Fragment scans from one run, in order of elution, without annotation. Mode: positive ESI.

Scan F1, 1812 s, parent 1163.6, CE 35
#Product m/z	height
1069.8	331
875.4	109
701.0	354
609.0	1000

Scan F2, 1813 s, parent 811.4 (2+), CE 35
#Product m/z	height
1222.5	56
1166.5	55
1165.6	180
1164.6	64
1066.5	59
1065.4	44
793.6	95
789.0	63
788.3	166
737.0	1000
736.3	165
722.8	109
680.9	137
680.2	498
666.5	138

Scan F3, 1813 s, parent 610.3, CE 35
#Product m/z	height
592.5	44
578.3	328
577.1	47
449.2	946
448.2	639
437.2	108
436.2	87
398.2	1000
397.2	600
369.3	118
368.2	69
366.2	116
365.2	100
236.2	104
196.2	71
195.1	138

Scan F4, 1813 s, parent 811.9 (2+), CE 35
#Product m/z	height
1223.5	98
1222.6	56
1166.6	208
1165.6	163
1164.5	73
1067.5	98
1066.4	46
794.1	160
788.9	272
737.5	1000
736.9	636
728.6	84
727.8	47
723.3	200
680.9	605
680.2	259
666.9	160
666.2	82

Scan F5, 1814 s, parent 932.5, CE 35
#Product m/z	height
899.8	129
898.8	1000
876.3	106
865.7	285
860.9	512
837.8	175
837.1	91
828.2	130
813.9	142
809.6	232
799.5	323
760.9	131
757.5	130
708.6	239
689.2	124
646.3	204
489.0	188
471.0	176

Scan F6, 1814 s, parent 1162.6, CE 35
#Product m/z	height
1133.6	688
1104.1	1000
1067.5	94
982.8	193

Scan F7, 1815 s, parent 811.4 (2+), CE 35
#Product m/z	height
1222.5	91
1221.6	90
1166.5	49
1165.6	180
1164.5	221
1066.5	68
1065.5	98
801.7	57
793.5	132
788.9	63
788.1	291
737.0	1000
736.3	684
727.8	70
722.7	215
680.5	509
679.8	354
666.1	199

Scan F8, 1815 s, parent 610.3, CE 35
#Product m/z	height
593.3	46
578.3	291
577.3	46
449.2	1000
448.2	598
437.2	119
436.3	106
398.3	990
397.2	586
369.2	89
368.2	97
366.2	117
365.2	84
236.1	70
196.2	52
195.1	169

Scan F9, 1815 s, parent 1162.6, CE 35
#Product m/z	height
1133.7	1000
982.6	152
924.2	606

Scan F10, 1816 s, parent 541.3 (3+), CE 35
#Product m/z	height
736.9	724
736.3	1000
680.0	100
582.8	49
525.8	109
509.6	133
497.9	60
491.3	181

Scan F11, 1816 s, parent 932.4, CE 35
#Product m/z	height
917.6	329
913.0	225
911.8	240
900.1	378
899.3	1000
898.3	891
893.4	261
890.7	212
870.7	242
866.6	282
865.5	340
861.8	306
861.1	778
842.3	328
799.8	474
766.1	535
734.4	348
717.1	264

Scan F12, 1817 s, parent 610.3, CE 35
#Product m/z	height
592.2	45
578.2	360
449.2	1000
448.2	510
437.2	110
436.2	76
398.2	902
397.2	490
369.2	92
368.2	58
366.3	86
365.3	70
236.1	66
196.1	51
195.2	148

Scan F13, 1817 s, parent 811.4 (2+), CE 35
#Product m/z	height
1222.6	76
1221.5	55
1166.5	45
1165.5	139
1164.5	139
1066.4	67
1065.5	64
793.8	42
789.1	48
788.4	145
737.4	235
736.7	1000
722.7	134
681.0	101
680.1	529
666.5	135
665.8	49

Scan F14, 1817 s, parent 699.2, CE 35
#Product m/z	height
353.1	105
347.1	1000
332.2	48
331.1	74
314.1	48
260.1	90

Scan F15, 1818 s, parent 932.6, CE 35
#Product m/z	height
918.0	99
900.1	123
898.9	630
884.5	393
870.6	104
861.3	1000
837.3	423
828.2	172
817.9	175
813.9	136
808.9	113
790.7	109
747.9	119
711.6	165
628.6	188
575.1	131
489.0	182
470.9	140

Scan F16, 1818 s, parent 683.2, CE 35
#Product m/z	height
361.1	1000
323.1	63

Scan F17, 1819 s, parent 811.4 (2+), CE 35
#Product m/z	height
1222.5	63
1221.6	41
1165.5	134
1164.5	75
1066.4	51
1065.5	45
793.9	40
793.2	46
788.9	51
788.2	133
736.8	1000
728.0	65
723.0	107
680.9	117
680.2	434
666.2	88

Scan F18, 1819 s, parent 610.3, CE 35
#Product m/z	height
593.3	42
592.3	42
578.2	318
577.4	101
449.2	963
448.2	661
437.2	94
436.1	93
435.3	46
398.3	1000
397.2	624
369.1	102
368.1	85
366.3	111
365.3	111
236.1	81
196.1	45
195.1	149

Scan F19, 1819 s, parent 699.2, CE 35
#Product m/z	height
353.1	100
347.1	1000
332.2	41
331.0	63
314.1	41
260.1	100

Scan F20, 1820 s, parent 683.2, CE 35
#Product m/z	height
361.1	1000
323.1	57

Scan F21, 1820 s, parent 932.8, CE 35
#Product m/z	height
909.0	314
899.4	316
898.8	1000
898.1	276
865.7	123
861.4	260
856.0	141
838.8	182
838.0	226
831.5	168
828.9	113
823.3	174
803.9	147
799.4	543
766.9	158
748.7	110
693.8	118
644.1	149

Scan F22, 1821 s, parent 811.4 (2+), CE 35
#Product m/z	height
1222.5	47
1221.7	44
1166.5	48
1165.5	145
1164.5	82
1066.6	48
1065.4	51
793.8	60
788.9	54
788.3	162
737.4	234
736.7	1000
728.1	64
723.0	143
681.0	160
680.2	508
666.2	127

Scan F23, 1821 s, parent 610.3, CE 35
#Product m/z	height
578.3	327
577.6	128
449.3	936
448.2	689
437.2	126
436.2	98
398.3	1000
397.2	586
369.2	98
368.2	74
366.2	110
365.3	74
236.3	65
196.2	70
195.1	137

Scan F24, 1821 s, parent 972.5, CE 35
#Product m/z	height
954.0	180
836.5	125
810.2	66
439.2	1000
421.2	42
393.2	68

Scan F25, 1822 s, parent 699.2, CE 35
#Product m/z	height
353.1	84
347.2	1000
331.1	65
314.0	47
260.1	85

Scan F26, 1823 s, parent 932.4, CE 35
#Product m/z	height
917.5	810
898.7	737
889.2	548
885.1	1000
880.7	614
859.8	422
837.7	324
831.3	346
799.8	753
790.0	600
746.9	268
730.2	897
695.1	217
590.4	380
577.2	229
471.1	310
355.5	393
267.0	190

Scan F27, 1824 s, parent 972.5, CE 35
#Product m/z	height
928.5	170
894.8	374
853.6	90
833.3	219
746.7	453
548.4	137
542.9	319
439.3	1000
393.2	532
365.3	101
354.9	55

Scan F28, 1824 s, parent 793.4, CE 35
#Product m/z	height
776.5	253
736.8	288
731.8	1000
728.3	415
721.1	744
719.9	526
674.4	111
671.5	212
670.3	115
665.8	575
575.1	295
539.1	107
474.0	194
444.4	276
406.4	142
347.1	115
332.4	103
286.4	498

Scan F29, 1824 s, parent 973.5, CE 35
#Product m/z	height
919.1	251
911.6	76
873.6	144
811.2	207
792.1	61
748.1	77
733.1	128
619.6	145
440.3	1000
439.3	877
394.4	75
356.4	75

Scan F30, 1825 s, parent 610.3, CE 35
#Product m/z	height
592.2	59
578.3	332
577.2	59
449.2	1000
448.2	608
437.2	91
436.3	118
435.2	56
398.2	946
397.1	547
369.2	111
368.2	91
366.2	119
365.2	108
236.3	85
196.2	69
195.1	174

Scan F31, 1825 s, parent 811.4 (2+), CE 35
#Product m/z	height
1222.5	56
1221.5	42
1166.5	53
1165.5	141
1164.6	106
1066.4	65
1065.4	45
793.9	64
793.2	42
788.6	157
737.4	228
736.7	1000
722.9	163
680.9	168
680.2	486
666.5	126
665.8	43

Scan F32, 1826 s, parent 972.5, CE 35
#Product m/z	height
792.4	47
734.4	41
671.6	49
439.4	1000
393.2	156

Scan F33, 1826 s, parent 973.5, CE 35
#Product m/z	height
929.2	102
811.1	116
748.3	51
637.7	86
440.3	1000
439.2	490

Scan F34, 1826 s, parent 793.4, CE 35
#Product m/z	height
785.2	287
775.6	449
774.9	387
774.1	456
770.9	1000
757.7	151
757.0	152
743.2	252
717.3	216
693.6	204
655.2	285
635.4	126
630.4	309
622.4	437
616.8	387
491.4	437
352.2	264
329.5	111

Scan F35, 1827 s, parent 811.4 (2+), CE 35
#Product m/z	height
1222.5	73
1165.6	161
1164.5	88
1066.4	61
1065.5	44
995.4	52
793.6	105
788.9	57
788.2	141
738.0	46
737.0	1000
736.3	149
728.1	55
722.8	157
680.8	165
680.2	473
666.9	52
666.2	129

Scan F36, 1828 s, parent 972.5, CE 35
#Product m/z	height
837.7	105
809.9	116
792.2	85
647.3	56
439.2	1000
436.0	45
421.4	43
393.4	359

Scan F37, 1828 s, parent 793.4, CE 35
#Product m/z	height
780.1	84
775.4	494
774.5	1000
749.2	422
747.2	64
734.8	85
718.8	298
716.9	101
652.5	218
583.4	80
500.4	334
480.3	191
439.1	142
360.0	73
318.0	277

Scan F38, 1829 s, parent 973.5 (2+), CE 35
#Product m/z	height
1127.7	190
1126.8	183
1013.3	127
955.5	59
914.4	220
811.3	137
785.4	273
747.1	65
700.3	48
686.0	87
653.9	142
631.4	166
440.4	1000
439.3	811
431.3	144
422.3	142
394.5	144
393.5	196

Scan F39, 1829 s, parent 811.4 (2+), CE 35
#Product m/z	height
1222.6	52
1221.6	66
1165.5	136
1164.6	123
1066.4	43
1065.5	67
793.6	83
788.5	133
737.4	185
736.6	1000
723.5	40
722.7	144
681.0	104
680.1	528
666.5	116
665.8	50

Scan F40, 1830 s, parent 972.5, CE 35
#Product m/z	height
810.2	72
771.9	101
439.3	1000
393.4	46
336.8	54
297.4	75

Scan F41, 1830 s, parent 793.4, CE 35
#Product m/z	height
776.1	656
775.1	158
774.4	880
761.4	157
749.2	236
747.5	337
740.9	1000
719.4	95
711.9	623
703.1	87
679.1	117
663.6	109
647.5	203
640.0	210
631.5	267
617.1	164
397.4	168
289.1	200

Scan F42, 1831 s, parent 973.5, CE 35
#Product m/z	height
955.4	53
892.6	212
815.0	62
811.4	275
809.5	146
747.0	42
602.2	71
583.4	103
543.8	129
440.2	1000
439.3	964
422.4	42

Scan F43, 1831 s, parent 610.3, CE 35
#Product m/z	height
593.3	41
592.3	52
578.2	302
577.3	104
449.2	1000
448.2	812
437.2	115
436.1	105
398.2	949
397.2	640
369.3	117
368.2	95
366.3	119
365.3	91
236.3	71
196.3	48
195.2	163

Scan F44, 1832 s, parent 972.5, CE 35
#Product m/z	height
929.4	61
921.9	51
810.2	158
768.3	69
671.0	40
439.3	1000
421.1	71
311.7	54

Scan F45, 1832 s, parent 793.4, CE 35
#Product m/z	height
778.4	336
775.5	278
747.2	253
744.6	390
717.5	235
707.7	949
699.5	464
663.6	358
647.5	1000
627.2	183
625.2	423
612.5	373
608.2	265
523.6	189
521.0	183
500.3	325
360.2	544
303.3	265

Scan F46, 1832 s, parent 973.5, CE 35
#Product m/z	height
934.8	49
747.7	105
742.8	197
742.1	162
685.2	78
640.4	120
628.2	53
440.3	789
439.2	1000
393.3	234
337.2	41

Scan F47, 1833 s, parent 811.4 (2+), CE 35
#Product m/z	height
1222.5	60
1166.5	48
1165.4	192
1164.4	76
1066.4	99
1065.5	45
995.5	51
793.9	105
788.5	261
737.4	333
736.8	1000
728.5	44
727.6	51
723.0	187
681.0	198
680.2	669
667.0	65
666.2	176

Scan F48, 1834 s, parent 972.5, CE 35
#Product m/z	height
910.3	71
890.1	168
792.0	55
786.0	133
439.2	1000
438.0	123
393.4	155

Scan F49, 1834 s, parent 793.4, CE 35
#Product m/z	height
775.8	146
774.6	71
765.1	1000
761.4	118
755.6	550
599.6	212
583.2	118
547.7	260
534.3	369
510.9	321
501.2	113
473.2	170
322.1	76
309.1	165
271.3	205
267.6	91
265.1	125
245.3	155

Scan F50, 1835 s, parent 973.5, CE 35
#Product m/z	height
956.0	182
882.8	164
845.4	250
829.4	184
811.3	481
776.2	147
764.8	88
748.2	62
746.9	201
720.3	150
566.3	118
440.7	367
440.1	1000
439.1	428
421.2	158
394.5	70
369.1	113
324.2	156

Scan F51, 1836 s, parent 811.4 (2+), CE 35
#Product m/z	height
1222.5	80
1166.5	60
1165.6	137
1164.7	97
793.6	94
788.5	191
738.0	46
736.9	1000
728.5	42
723.0	122
680.8	94
680.2	381
666.4	117

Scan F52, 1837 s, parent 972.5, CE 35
#Product m/z	height
954.2	107
671.3	59
439.4	1000
393.3	160
372.1	65

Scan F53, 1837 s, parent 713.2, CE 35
#Product m/z	height
361.1	1000
353.2	80
328.1	43

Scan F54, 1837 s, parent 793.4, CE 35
#Product m/z	height
783.8	1000
774.9	540
770.1	232
756.5	145
747.3	61
703.6	340
702.4	95
675.4	133
674.0	473
671.1	122
660.9	281
631.1	542
595.9	411
558.6	115
556.4	207
317.0	85
300.1	120
294.9	85

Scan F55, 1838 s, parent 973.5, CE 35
#Product m/z	height
944.4	165
940.8	521
938.7	63
937.7	173
919.7	48
844.8	125
810.2	128
807.4	68
440.3	1000
439.2	668
421.4	275
394.3	185
393.4	360

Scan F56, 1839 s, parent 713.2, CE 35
#Product m/z	height
361.1	1000
353.1	82

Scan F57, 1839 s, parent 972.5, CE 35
#Product m/z	height
775.4	138
542.1	111
439.3	1000
393.4	152
391.6	71
351.3	82
323.5	52
317.1	110
315.4	88
287.4	65
283.4	82

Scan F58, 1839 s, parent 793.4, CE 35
#Product m/z	height
771.6	684
760.4	389
749.3	230
748.3	225
747.3	397
735.1	214
720.9	210
718.7	260
699.9	323
694.7	470
682.0	270
631.4	282
614.2	348
593.9	1000
527.5	559
361.0	679
360.1	347
280.4	209

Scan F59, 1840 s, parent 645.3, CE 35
#Product m/z	height
613.2	1000
595.2	44
522.2	162
490.2	67
448.1	44

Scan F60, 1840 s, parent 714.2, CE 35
#Product m/z	height
362.1	1000
361.1	931
354.1	70
353.0	94
346.1	57

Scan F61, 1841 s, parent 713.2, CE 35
#Product m/z	height
361.1	1000
353.1	80

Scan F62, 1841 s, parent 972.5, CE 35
#Product m/z	height
595.1	145
554.8	121
439.3	1000
393.3	198

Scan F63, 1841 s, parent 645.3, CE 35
#Product m/z	height
613.2	1000
595.2	48
522.2	139
492.2	42
490.2	68
448.2	51

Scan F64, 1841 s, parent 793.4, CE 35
#Product m/z	height
776.4	811
775.5	145
774.6	184
765.5	162
762.4	336
751.5	477
747.4	119
744.1	161
740.6	133
676.9	247
662.7	202
652.5	111
646.3	287
631.3	1000
599.4	117
539.5	218
289.1	286
225.1	373

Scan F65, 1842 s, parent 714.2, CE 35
#Product m/z	height
362.2	1000
361.2	1000
354.1	72
353.0	89
346.1	53
331.2	54
329.2	48
261.2	41
260.1	47

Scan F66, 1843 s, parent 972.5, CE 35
#Product m/z	height
439.3	1000
365.2	96

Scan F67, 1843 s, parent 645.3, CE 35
#Product m/z	height
613.2	1000
595.2	46
522.2	139
490.1	62
448.1	63

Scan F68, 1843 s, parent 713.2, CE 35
#Product m/z	height
361.1	1000
353.2	80
331.2	43
260.2	41

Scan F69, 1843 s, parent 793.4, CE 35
#Product m/z	height
778.9	382
776.7	96
774.3	90
772.0	83
770.6	378
769.5	1000
761.1	286
749.1	370
747.6	149
743.4	69
723.0	72
646.4	56
631.2	304
525.4	155
429.1	203
403.2	223
343.0	175
271.2	45

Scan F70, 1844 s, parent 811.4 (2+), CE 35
#Product m/z	height
1222.5	81
1166.5	47
1165.5	186
1164.6	62
1066.5	63
995.5	46
793.5	101
789.1	68
788.3	180
737.4	227
736.8	1000
728.1	95
722.7	126
680.9	138
680.2	491
666.5	127

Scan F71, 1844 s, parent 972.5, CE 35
#Product m/z	height
792.8	61
792.1	53
543.0	102
439.3	1000
393.4	965
343.3	46

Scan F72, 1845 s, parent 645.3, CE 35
#Product m/z	height
613.1	1000
595.2	42
522.1	131
490.2	63

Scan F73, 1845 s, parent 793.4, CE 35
#Product m/z	height
783.0	199
775.7	130
774.3	1000
770.7	896
754.9	137
753.5	202
748.1	578
719.5	109
671.3	286
631.0	138
617.2	112
587.0	102
585.0	208
553.8	513
545.2	149
496.5	261
393.2	191
321.0	96

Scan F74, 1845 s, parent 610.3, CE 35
#Product m/z	height
593.3	42
592.3	45
578.3	307
577.5	46
449.2	1000
448.2	518
437.3	87
436.2	81
398.2	964
397.2	581
369.2	100
368.3	67
366.2	142
365.2	64
236.2	84
196.2	59
195.2	179

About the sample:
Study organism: Spinacia oleracea
Mass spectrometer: LTQ-FT (Thermo Fisher Scientific)
Sample: organism: Spinacia oleracea; cultivar: Nihon; tissue: leaf
Data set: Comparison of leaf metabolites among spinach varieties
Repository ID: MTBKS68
